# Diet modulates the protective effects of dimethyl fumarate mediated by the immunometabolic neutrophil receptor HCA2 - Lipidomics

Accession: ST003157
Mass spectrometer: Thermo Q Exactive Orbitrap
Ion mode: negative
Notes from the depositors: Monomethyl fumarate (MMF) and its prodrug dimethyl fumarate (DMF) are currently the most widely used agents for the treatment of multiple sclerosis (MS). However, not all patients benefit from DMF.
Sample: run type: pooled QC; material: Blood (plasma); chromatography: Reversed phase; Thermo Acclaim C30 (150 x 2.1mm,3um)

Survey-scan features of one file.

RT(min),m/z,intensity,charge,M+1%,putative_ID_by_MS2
10.80,2423.750,3.2e6,1,139,
10.80,2449.764,2.4e6,1,153,
10.80,2452.774,1.8e6,1,43,
10.80,838.596,1.6e6,1,51,
10.80,1690.198,1.5e6,1,108,
10.80,801.611,1.1e6,1,41,C43H85N2O6P [M+HCOO]-
10.86,1664.184,5.6e7,1,103,
10.86,2473.764,8.1e6,1,156,
10.86,854.679,3.7e6,1,51,
10.86,898.618,2.2e6,1,49,
10.86,854.662,2.1e6,-,-,
10.86,844.564,1.3e6,1,63,
10.91,922.579,1.2e7,1,55,
10.91,1732.170,5.2e6,1,110,
10.91,832.552,3.1e6,1,55,
10.91,2541.749,1.5e6,1,183,
10.91,864.612,1.0e6,1,57,
10.95,748.530,2.9e6,1,51,C43H76NO7P [M-H]-
10.95,990.566,1.8e6,1,59,
10.95,1452.857,1.6e6,1,76,
10.95,913.580,1.4e6,-,-,
10.95,1800.157,1.3e6,1,107,
11.01,853.645,2.6e6,-,-,
11.01,1708.171,2.1e6,1,114,
11.01,1698.165,1.5e6,1,67,
11.01,2494.750,1.1e6,1,73,
11.06,887.566,3.4e7,1,52,PI 38:3; C47H85O13P [M-H]-
11.06,1642.193,8.6e6,1,62,
11.06,1673.158,4.8e6,1,104,
11.06,2426.767,3.8e6,1,99,
11.06,716.524,3.2e6,1,48,PE 34:1; C39H76NO8P [M-H]-
11.06,1590.169,1.7e6,1,84,
11.06,2458.735,1.1e6,1,147,
11.12,830.593,8.2e8,1,50,PC 36:2; C44H84NO8P [M+HCOO]-
11.12,1616.183,1.2e8,1,100,
11.12,770.571,9.1e7,1,49,
11.12,2401.766,1.9e7,1,153,
11.12,844.607,7.7e6,1,49,PC 36:2; C44H84NO8P [M+CH3COO]-
11.12,874.617,3.3e6,1,52,
11.12,820.563,2.1e6,1,46,
